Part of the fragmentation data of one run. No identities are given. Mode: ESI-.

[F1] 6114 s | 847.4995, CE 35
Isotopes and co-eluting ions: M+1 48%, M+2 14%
{"ions": {"555.6448": 2,"683.5441": 6,"701.5992": 100,"829.5671": 1}}

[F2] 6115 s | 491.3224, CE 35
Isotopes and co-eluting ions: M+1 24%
{"ions": {"237.2186": 10,"255.2356": 30,"357.3313": 29,"387.4325": 8,"402.2254": 24,"417.1721": 11,"427.1718": 12,"429.5061": 17,"431.2049": 25,"444.3965": 13,"445.3652": 51,"446.1794": 7,"447.4707": 58,"448.3885": 17,"449.2404": 16,"454.1786": 25,"455.4353": 12,"462.7917": 7,"463.8087": 12,"473.4611": 100,"474.7250": 42,"476.4683": 24}}

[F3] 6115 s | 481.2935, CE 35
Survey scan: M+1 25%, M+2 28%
{"ions": {"169.0437": 20,"205.2430": 5,"218.9510": 5,"228.9603": 10,"269.1599": 7,"281.2041": 43,"283.1783": 5,"330.9571": 34,"331.9376": 14,"335.1005": 6,"381.1234": 4,"391.0588": 5,"406.3624": 4,"407.4915": 8,"414.8911": 4,"423.3064": 4,"434.2477": 17,"435.4824": 100,"449.3342": 31,"450.3866": 12,"463.4070": 91,"464.4045": 6}}

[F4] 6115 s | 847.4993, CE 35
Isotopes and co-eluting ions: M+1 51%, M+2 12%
{"ions": {"683.6377": 6,"701.5468": 100}}

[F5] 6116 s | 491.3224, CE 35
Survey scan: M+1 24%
{"ions": {"209.2186": 7,"252.9203": 5,"255.1685": 5,"293.0806": 6,"343.0808": 18,"357.3345": 10,"378.6612": 5,"404.3952": 6,"416.2603": 8,"433.5317": 8,"446.4585": 13,"447.4868": 6,"448.4920": 12,"449.1890": 9,"450.2309": 5,"455.2750": 8,"456.2023": 15,"473.2066": 16,"474.3022": 40,"475.3764": 100,"476.4764": 8,"477.4545": 23}}

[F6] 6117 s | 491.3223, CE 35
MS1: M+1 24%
{"ions": {"255.2823": 37,"308.1705": 14,"345.4143": 14,"357.3468": 58,"379.7178": 10,"402.2179": 15,"407.6815": 10,"416.2978": 9,"428.4137": 12,"429.3932": 29,"434.1011": 9,"445.4682": 65,"446.3877": 22,"447.3477": 32,"448.5192": 14,"454.3034": 17,"455.2771": 14,"472.5426": 24,"473.4618": 100,"474.3849": 49,"475.4939": 69,"476.3330": 10}}

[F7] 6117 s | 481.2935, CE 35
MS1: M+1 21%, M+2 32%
{"ions": {"168.8832": 4,"211.0105": 3,"218.8388": 4,"229.0888": 13,"275.2486": 5,"280.9875": 27,"283.3359": 19,"331.0175": 22,"393.3015": 8,"411.1638": 6,"417.4296": 5,"419.4759": 9,"422.2868": 7,"423.4048": 6,"434.3600": 6,"435.4193": 100,"437.3151": 18,"449.4442": 44,"450.4160": 9,"463.4730": 84,"464.4919": 9,"465.4370": 4}}

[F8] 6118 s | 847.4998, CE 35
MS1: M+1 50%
{"ions": {"555.5237": 2,"683.5701": 8,"701.6115": 100,"829.6422": 1}}

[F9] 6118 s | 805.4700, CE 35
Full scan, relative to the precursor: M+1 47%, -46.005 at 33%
{"ions": {"474.4303": 2,"475.2721": 1,"503.5430": 1,"712.5381": 2,"713.6426": 2,"743.0010": 1,"747.3765": 1,"758.4680": 100,"759.5643": 73,"776.2977": 5,"777.2971": 1,"786.9176": 2,"787.7143": 4}}

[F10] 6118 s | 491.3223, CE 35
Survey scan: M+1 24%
{"ions": {"238.9997": 10,"293.0670": 5,"307.2374": 8,"343.1224": 6,"346.4110": 6,"358.2987": 4,"386.4155": 8,"397.3849": 7,"429.4363": 8,"435.1288": 4,"445.4416": 70,"446.4839": 9,"447.3612": 26,"448.4774": 13,"449.4166": 7,"454.3298": 12,"456.3724": 14,"473.4258": 44,"474.2025": 25,"475.4457": 100,"476.5455": 20,"477.4522": 8}}

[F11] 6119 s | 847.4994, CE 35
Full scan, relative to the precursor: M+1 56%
{"ions": {"683.6248": 7,"684.6529": 2,"701.5674": 100,"702.6384": 41}}

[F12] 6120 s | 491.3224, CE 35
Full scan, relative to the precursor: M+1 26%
{"ions": {"193.0150": 6,"211.1689": 8,"281.0197": 6,"345.2487": 8,"346.3040": 7,"370.9837": 6,"403.4362": 7,"427.3744": 9,"429.4974": 7,"445.4899": 96,"446.4113": 36,"447.3642": 56,"448.3618": 17,"449.5407": 18,"454.3217": 10,"455.4172": 11,"456.3721": 8,"461.6661": 10,"473.3624": 70,"474.3293": 37,"475.3967": 100,"476.7981": 17}}

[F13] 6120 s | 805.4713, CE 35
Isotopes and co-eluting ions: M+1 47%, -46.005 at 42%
{"ions": {"474.3456": 2,"712.5621": 2,"758.4878": 100,"759.5318": 50,"760.8323": 1,"776.6259": 2,"777.4251": 2,"787.7380": 1}}

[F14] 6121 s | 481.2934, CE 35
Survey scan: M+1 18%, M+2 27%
{"ions": {"212.9237": 10,"300.2253": 12,"327.1543": 11,"341.3805": 21,"365.8720": 9,"377.8586": 14,"381.2875": 15,"393.3008": 9,"395.3051": 29,"399.4043": 19,"403.9023": 12,"419.8875": 20,"421.3868": 28,"423.4497": 13,"436.3692": 86,"437.2057": 28,"439.4440": 23,"446.8922": 16,"450.2787": 32,"464.4670": 63,"465.5269": 100,"466.3481": 8}}

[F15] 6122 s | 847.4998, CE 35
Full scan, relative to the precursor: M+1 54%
{"ions": {"555.6161": 1,"683.4739": 5,"684.6154": 2,"701.5848": 100,"702.5180": 38,"830.7261": 1}}

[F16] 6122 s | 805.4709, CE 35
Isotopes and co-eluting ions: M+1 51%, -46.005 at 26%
{"ions": {"474.2650": 2,"712.3256": 4,"730.6191": 2,"758.4703": 100,"759.4528": 38,"776.2858": 2,"777.0836": 1,"787.7904": 2}}

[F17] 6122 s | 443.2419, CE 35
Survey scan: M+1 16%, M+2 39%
{"ions": {"158.8068": 9,"187.0648": 9,"205.1886": 29,"283.3554": 11,"293.0258": 7,"313.2254": 6,"335.3564": 7,"367.0983": 7,"371.3542": 14,"380.3361": 8,"381.0648": 14,"387.4503": 100,"388.7182": 7,"398.1471": 23,"399.3966": 93,"400.1360": 16,"407.4645": 98,"415.3025": 40,"424.3804": 39,"425.3737": 81,"427.3197": 7,"437.2831": 9}}

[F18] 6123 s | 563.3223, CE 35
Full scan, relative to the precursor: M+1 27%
{"ions": {"163.0642": 10,"255.2574": 100,"269.1013": 91,"311.2046": 3,"413.2180": 1,"431.2328": 15,"432.3314": 2,"443.1265": 6,"519.4838": 3,"526.5892": 1,"527.6085": 1,"545.0711": 4,"545.7111": 3}}

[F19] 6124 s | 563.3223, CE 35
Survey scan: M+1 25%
{"ions": {"163.0044": 11,"227.0845": 1,"255.2847": 100,"269.0450": 75,"270.1322": 3,"311.1959": 3,"413.2248": 2,"431.2262": 14,"432.1903": 1,"443.2551": 4,"463.4313": 2,"517.4307": 1,"545.4591": 2}}

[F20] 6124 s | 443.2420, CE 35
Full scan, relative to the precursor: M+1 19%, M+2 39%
{"ions": {"132.9623": 9,"165.1335": 6,"175.9056": 6,"204.8774": 13,"232.2911": 8,"277.3413": 6,"289.1656": 6,"293.0428": 7,"335.2971": 17,"353.4223": 12,"355.2483": 17,"357.3108": 9,"368.3596": 7,"369.6880": 11,"387.3418": 86,"388.3161": 6,"399.3389": 59,"401.3066": 7,"407.3611": 100,"414.4242": 6,"424.5186": 12,"425.4748": 63}}

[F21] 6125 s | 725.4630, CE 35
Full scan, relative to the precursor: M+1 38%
{"ions": {"253.1836": 6,"281.2313": 2,"285.2097": 3,"297.3458": 3,"311.3144": 3,"315.2448": 12,"316.1080": 12,"387.4450": 6,"388.4655": 4,"413.4036": 12,"431.3450": 11,"561.5569": 2,"579.5226": 100,"583.1403": 2,"629.6370": 2,"652.8093": 5,"653.6692": 2,"661.0703": 2,"671.6718": 2,"681.2487": 8,"696.0585": 2,"707.5975": 29}}

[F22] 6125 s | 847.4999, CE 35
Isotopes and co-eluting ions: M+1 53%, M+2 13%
{"ions": {"555.4620": 2,"683.5734": 5,"684.6127": 3,"701.5776": 100,"702.5894": 39,"804.2500": 1}}

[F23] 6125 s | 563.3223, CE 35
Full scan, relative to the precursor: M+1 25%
{"ions": {"163.0068": 8,"163.9944": 3,"255.2600": 100,"269.0860": 17,"270.1077": 28,"270.8448": 2,"273.3353": 1,"310.0577": 1,"310.9991": 2,"417.3008": 2,"431.2897": 2,"432.1465": 9,"458.8058": 1,"519.6714": 3,"520.3987": 2,"521.2429": 4,"522.8311": 1,"546.3893": 7}}

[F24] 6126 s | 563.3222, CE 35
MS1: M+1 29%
{"ions": {"162.9419": 8,"255.2119": 100,"269.0759": 55,"270.1830": 3,"293.1388": 2,"311.1620": 2,"399.3818": 2,"431.2647": 13,"432.4056": 1,"509.4803": 1,"519.6273": 1,"544.0358": 2,"545.4957": 1}}

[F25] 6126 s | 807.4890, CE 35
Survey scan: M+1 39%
{"ions": {"295.1210": 1,"513.0886": 2,"525.1990": 1,"691.7277": 1,"705.3763": 1,"714.4284": 1,"717.5051": 1,"760.3986": 100,"761.3843": 36,"772.0308": 1,"775.2370": 3,"778.2015": 3,"779.2051": 2,"788.8903": 3,"789.6912": 3}}

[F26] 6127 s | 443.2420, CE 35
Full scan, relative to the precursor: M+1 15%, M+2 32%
{"ions": {"205.1333": 39,"221.1533": 15,"260.9809": 8,"293.2130": 30,"295.1797": 8,"323.3033": 9,"353.2878": 16,"357.2488": 22,"359.2064": 23,"381.3833": 13,"387.3468": 100,"388.3311": 7,"390.3260": 12,"397.3529": 17,"399.4010": 46,"400.7794": 11,"406.3916": 30,"409.4480": 11,"415.2948": 10,"424.7267": 38,"425.3926": 77,"427.3654": 19}}

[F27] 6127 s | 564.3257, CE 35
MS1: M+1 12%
{"ions": {"163.0389": 13,"164.0283": 3,"255.2461": 100,"256.3031": 38,"269.1677": 19,"270.1963": 26,"418.3779": 2,"431.2889": 2,"432.3357": 6,"443.9943": 5,"483.3945": 1,"519.6208": 2,"520.8886": 3,"545.4341": 4,"546.6639": 4}}

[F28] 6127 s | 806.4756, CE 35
{"ions": {"291.3025": 1,"474.1939": 1,"475.4311": 1,"563.4461": 1,"581.4512": 1,"690.3666": 1,"731.6050": 1,"758.1661": 2,"759.4251": 100,"760.5523": 52,"777.2828": 2,"778.0554": 1,"787.0212": 1,"787.7870": 3,"788.8397": 2}}

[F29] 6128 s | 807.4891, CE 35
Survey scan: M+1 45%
{"ions": {"442.3251": 1,"474.0065": 2,"483.1522": 3,"510.3163": 1,"513.2626": 2,"525.2988": 1,"528.0270": 2,"615.3497": 2,"723.5652": 2,"745.0740": 3,"759.4293": 3,"760.4771": 100,"761.3770": 39,"763.5658": 3,"778.1030": 3,"788.7163": 6,"789.8549": 5}}

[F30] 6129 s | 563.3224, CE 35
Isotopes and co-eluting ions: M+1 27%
{"ions": {"162.9566": 15,"164.0074": 4,"255.2404": 100,"256.3008": 45,"269.0855": 33,"270.0402": 32,"271.0417": 2,"312.3792": 1,"417.8428": 2,"432.2687": 5,"465.5614": 3,"499.4803": 1,"501.4825": 1,"519.7066": 2,"527.7282": 1,"545.4353": 2,"546.5419": 1}}

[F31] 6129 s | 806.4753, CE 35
{"ions": {"315.9787": 1,"474.3033": 1,"475.1557": 2,"676.9299": 1,"714.8889": 1,"759.4641": 52,"760.4478": 100,"761.4022": 2,"762.6817": 2,"777.2930": 2,"778.1516": 2,"787.7070": 3,"788.6456": 1}}

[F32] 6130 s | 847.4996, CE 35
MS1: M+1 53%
{"ions": {"556.7109": 1,"683.6583": 3,"684.4842": 6,"685.6130": 3,"701.7603": 34,"702.6277": 100,"703.5896": 35,"805.3359": 1,"830.9186": 1}}

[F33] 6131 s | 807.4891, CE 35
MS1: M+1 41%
{"ions": {"476.5295": 1,"702.4927": 1,"742.7581": 1,"758.4732": 3,"759.8834": 27,"760.5184": 100,"761.3992": 28,"763.4777": 1,"771.6371": 1,"774.3513": 1,"778.2235": 4,"788.6756": 5,"789.6934": 4}}

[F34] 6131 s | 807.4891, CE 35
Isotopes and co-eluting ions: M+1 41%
{"ions": {"265.1528": 8,"266.2671": 3,"401.7723": 3,"477.2488": 2,"483.1320": 7,"501.3173": 2,"512.9911": 3,"526.2500": 2,"556.3638": 4,"648.6875": 3,"664.6230": 3,"740.0323": 2,"761.2925": 100,"762.4166": 25,"763.6498": 4,"765.0266": 3,"771.8632": 7,"775.5411": 3,"780.3131": 3,"789.6141": 15,"790.3710": 6,"793.7706": 3}}

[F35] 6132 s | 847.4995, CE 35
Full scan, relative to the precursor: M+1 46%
{"ions": {"555.7436": 1,"556.5964": 1,"683.6174": 2,"684.5956": 7,"685.6286": 2,"701.8120": 42,"702.5960": 100,"703.5882": 32,"830.5834": 2}}

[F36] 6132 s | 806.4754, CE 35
{"ions": {"291.1564": 3,"475.2241": 1,"519.4703": 1,"649.7020": 1,"714.6365": 2,"717.8428": 1,"727.3710": 1,"747.8603": 1,"759.4161": 80,"760.4027": 100,"761.7192": 2,"762.5612": 2,"777.2856": 3,"778.2436": 4,"787.5865": 3,"788.5386": 9,"789.6303": 2}}

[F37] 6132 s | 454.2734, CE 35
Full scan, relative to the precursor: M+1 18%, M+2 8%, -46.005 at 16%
{"ions": {"408.3626": 100,"435.8982": 5}}

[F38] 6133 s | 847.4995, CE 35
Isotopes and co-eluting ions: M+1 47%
{"ions": {"556.5815": 2,"683.5512": 2,"684.5841": 7,"685.5977": 2,"701.5596": 21,"702.5900": 100,"703.5703": 24,"830.5732": 1}}

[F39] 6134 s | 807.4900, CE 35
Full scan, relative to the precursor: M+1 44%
{"ions": {"248.2029": 3,"252.9281": 3,"277.2745": 11,"285.1652": 4,"478.0022": 12,"483.5519": 10,"524.6105": 3,"583.3314": 3,"629.9219": 8,"661.9527": 5,"692.0500": 5,"742.8350": 4,"747.8221": 10,"750.7659": 3,"761.3116": 100,"762.3885": 73,"764.0101": 7,"772.6094": 12,"779.8823": 6,"789.6775": 32,"791.3981": 5,"794.5002": 5}}

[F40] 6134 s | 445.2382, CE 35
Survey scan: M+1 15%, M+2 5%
{"ions": {"145.0320": 10,"175.9668": 15,"317.1648": 11,"381.1031": 100,"382.4308": 13,"383.1889": 8,"388.2520": 30,"389.2654": 10,"390.4489": 17,"399.2243": 20,"400.2982": 31,"401.4460": 94,"407.4850": 30,"409.3622": 43,"413.4703": 10,"417.3285": 9,"426.3539": 23,"427.3919": 17,"428.6985": 12,"429.3047": 14,"437.4826": 10,"439.2954": 24}}

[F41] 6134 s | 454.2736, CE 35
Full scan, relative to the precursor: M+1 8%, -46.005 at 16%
{"ions": {"392.4512": 1,"407.2734": 5,"408.4204": 100,"435.6824": 5,"436.4566": 3}}

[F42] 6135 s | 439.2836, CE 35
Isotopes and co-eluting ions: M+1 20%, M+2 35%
{"ions": {"168.9630": 1,"200.9872": 4,"242.0167": 1,"279.2430": 4,"283.2918": 2,"285.2073": 1,"332.8598": 1,"335.0095": 2,"349.1841": 3,"357.7603": 2,"377.2447": 4,"387.4658": 2,"393.4580": 5,"395.2866": 25,"396.6661": 2,"403.4064": 5,"411.3335": 3,"421.2652": 100,"422.3009": 1}}

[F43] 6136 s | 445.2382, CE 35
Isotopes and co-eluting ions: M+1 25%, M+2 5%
{"ions": {"141.0122": 8,"145.1803": 12,"242.2939": 10,"257.0742": 8,"277.2679": 10,"335.2605": 8,"346.1671": 14,"381.1894": 100,"385.3448": 10,"386.2269": 15,"387.4193": 16,"389.4191": 13,"393.2697": 9,"400.4321": 32,"401.3891": 73,"408.6571": 10,"409.4128": 29,"426.3780": 9,"427.3907": 42,"428.8260": 14,"430.3454": 9,"440.2962": 18}}

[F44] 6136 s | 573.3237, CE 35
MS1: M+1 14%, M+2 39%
{"ions": {"519.4227": 100,"528.7762": 2,"529.6319": 1,"545.3946": 1,"555.6149": 5}}

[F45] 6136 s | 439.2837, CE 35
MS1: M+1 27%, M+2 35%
{"ions": {"197.2069": 3,"239.2260": 2,"285.2447": 3,"295.1234": 2,"301.2738": 2,"307.3313": 2,"325.1432": 2,"333.2553": 2,"339.0987": 2,"367.3800": 3,"370.3737": 3,"371.2809": 2,"379.3599": 8,"383.3035": 3,"394.4297": 6,"395.4155": 21,"396.3126": 4,"403.3030": 3,"411.4384": 4,"419.2423": 4,"421.4514": 100,"422.3750": 2}}

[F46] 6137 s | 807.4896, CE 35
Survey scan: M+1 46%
{"ions": {"265.2380": 5,"277.2788": 8,"475.6658": 5,"484.4237": 11,"514.2406": 5,"526.5385": 8,"530.6245": 5,"578.8139": 9,"597.4760": 8,"618.8588": 9,"661.4752": 6,"677.0069": 6,"717.8285": 9,"734.0900": 9,"747.8390": 5,"761.5296": 75,"762.4340": 100,"763.2992": 11,"771.7400": 13,"776.6168": 8,"789.6075": 45,"790.5171": 30}}

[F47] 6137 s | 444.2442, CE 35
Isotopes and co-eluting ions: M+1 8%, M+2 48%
{"ions": {"193.0846": 15,"226.0591": 34,"235.8754": 21,"292.7952": 14,"304.1175": 19,"305.3536": 29,"335.0225": 20,"345.1097": 18,"354.3013": 15,"369.2197": 36,"387.3578": 62,"388.4043": 11,"389.2758": 31,"398.7370": 59,"399.8662": 80,"401.3718": 57,"407.4653": 28,"408.4803": 65,"416.2101": 38,"425.3528": 88,"426.3155": 100,"429.1465": 18}}

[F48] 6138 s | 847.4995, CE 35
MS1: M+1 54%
{"ions": {"555.5887": 2,"683.5718": 7,"701.5358": 100}}

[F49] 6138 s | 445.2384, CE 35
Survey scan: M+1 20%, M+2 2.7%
{"ions": {"185.1921": 22,"247.2585": 27,"277.3060": 20,"307.2603": 37,"345.3968": 15,"353.2706": 18,"355.1349": 14,"373.3671": 14,"381.0286": 82,"383.3046": 22,"385.2244": 34,"388.4523": 53,"389.3991": 45,"407.2876": 95,"408.2079": 33,"409.4711": 18,"413.4351": 19,"417.2790": 40,"426.8446": 100,"429.3684": 19,"430.2264": 42,"439.3960": 24}}

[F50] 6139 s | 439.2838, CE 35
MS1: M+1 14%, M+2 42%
{"ions": {"158.9563": 3,"181.1422": 4,"209.1563": 2,"233.2560": 3,"284.2076": 2,"296.3268": 2,"307.2742": 3,"309.2449": 5,"326.0266": 5,"341.2973": 6,"351.3809": 5,"357.9077": 4,"377.4070": 25,"379.3404": 7,"380.8449": 2,"393.4342": 2,"394.8899": 2,"403.2699": 5,"411.4380": 3,"421.3581": 100,"422.3120": 3,"433.1376": 2}}

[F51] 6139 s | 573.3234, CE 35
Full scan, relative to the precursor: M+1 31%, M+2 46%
{"ions": {"335.2900": 1,"511.5394": 2,"513.5818": 1,"519.4786": 100,"529.5420": 2,"537.7270": 1,"545.4957": 1,"555.1360": 3,"555.7560": 2}}

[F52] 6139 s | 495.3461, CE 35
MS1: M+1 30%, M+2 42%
{"ions": {"248.0994": 4,"307.1251": 4,"381.4461": 4,"383.2667": 3,"389.4428": 6,"395.9615": 3,"407.7176": 6,"423.4797": 4,"431.0673": 100,"435.2454": 7,"437.5137": 11,"449.4279": 19,"452.5111": 8,"458.8123": 3,"461.4692": 5,"463.4650": 54,"475.5351": 5,"476.9096": 46,"479.4115": 44,"480.3387": 20,"481.1251": 3,"495.3535": 19}}

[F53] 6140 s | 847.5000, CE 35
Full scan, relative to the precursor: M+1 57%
{"ions": {"555.6077": 2,"683.6125": 8,"701.5430": 100,"829.6923": 1}}

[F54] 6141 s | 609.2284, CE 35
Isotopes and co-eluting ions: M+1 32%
{"ions": {"533.2784": 100,"564.3641": 1,"565.3741": 6,"576.5555": 3,"577.1558": 23,"591.5996": 2}}

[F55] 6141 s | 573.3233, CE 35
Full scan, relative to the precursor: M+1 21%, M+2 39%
{"ions": {"254.9382": 2,"335.3662": 1,"431.3568": 1,"519.5510": 100,"527.4509": 1,"529.3707": 2,"531.3851": 2,"555.6080": 11}}

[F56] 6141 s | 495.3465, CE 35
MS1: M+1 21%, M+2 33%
{"ions": {"198.1530": 4,"225.0106": 5,"226.9197": 4,"239.0456": 6,"241.1486": 6,"365.4505": 3,"401.2760": 3,"407.3900": 4,"423.5217": 11,"431.0587": 100,"434.8730": 3,"448.7738": 3,"450.8581": 10,"457.2733": 4,"459.3531": 4,"461.3820": 4,"463.3365": 21,"476.7044": 30,"477.4852": 47,"478.4196": 20,"479.3657": 19,"480.2487": 14}}

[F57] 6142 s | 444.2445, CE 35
{"ions": {"194.8743": 6,"204.9330": 6,"329.2470": 9,"349.4246": 8,"359.3984": 10,"380.3435": 8,"383.2736": 21,"387.4005": 100,"389.4440": 26,"390.4268": 16,"398.1548": 8,"399.4390": 97,"400.3512": 26,"409.4862": 8,"413.3138": 14,"416.3944": 31,"425.4497": 31,"426.4057": 29,"427.2464": 23,"428.3415": 24,"429.2625": 46,"430.2777": 27}}

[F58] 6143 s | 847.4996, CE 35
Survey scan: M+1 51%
{"ions": {"555.5374": 2,"683.5860": 7,"701.5461": 100,"829.5205": 1}}

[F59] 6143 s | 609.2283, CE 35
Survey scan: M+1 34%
{"ions": {"533.2935": 100,"537.2457": 1,"565.4382": 4,"576.6033": 7,"577.2369": 21}}

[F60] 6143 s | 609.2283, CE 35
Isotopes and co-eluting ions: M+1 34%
{"ions": {"533.3275": 100,"534.2984": 76,"565.4485": 4,"566.4317": 1,"577.1203": 36,"578.2263": 22,"591.6058": 1}}

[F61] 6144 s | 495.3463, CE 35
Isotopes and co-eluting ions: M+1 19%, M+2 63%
{"ions": {"201.0858": 4,"215.1558": 5,"269.0723": 6,"353.2839": 6,"365.2300": 5,"379.6753": 4,"407.4407": 4,"411.0617": 4,"419.3925": 5,"431.0701": 100,"435.4825": 4,"449.6792": 19,"451.4897": 30,"453.4838": 5,"459.2870": 10,"463.3730": 26,"465.6704": 7,"477.5264": 82,"478.3485": 15,"479.2075": 35,"480.2843": 16,"493.0739": 7}}

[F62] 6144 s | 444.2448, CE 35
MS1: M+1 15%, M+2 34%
{"ions": {"175.1298": 18,"264.0991": 15,"268.1986": 12,"312.1141": 12,"321.1984": 11,"381.4580": 38,"387.3646": 100,"389.2472": 11,"398.9344": 22,"399.6724": 38,"400.4753": 36,"407.3586": 22,"408.2340": 25,"416.4267": 23,"417.1791": 11,"425.4117": 16,"426.3170": 19,"428.9209": 19,"429.5262": 35,"430.2439": 41,"437.2988": 26,"441.0653": 18}}

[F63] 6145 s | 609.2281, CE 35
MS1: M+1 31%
{"ions": {"533.2628": 100,"565.4786": 3,"576.5269": 6,"577.1894": 26}}

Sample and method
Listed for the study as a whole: Petroselinum crispum, blank sample
Acquired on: LTQ-FT (Thermo Fisher Scientific)
Sample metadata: treatment: cultivation shelf grown, 15N labeled; cultivar: Paramount; organism: Petroselinum crispum; tissue: shoot
Data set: LC-MS analysis of parsley
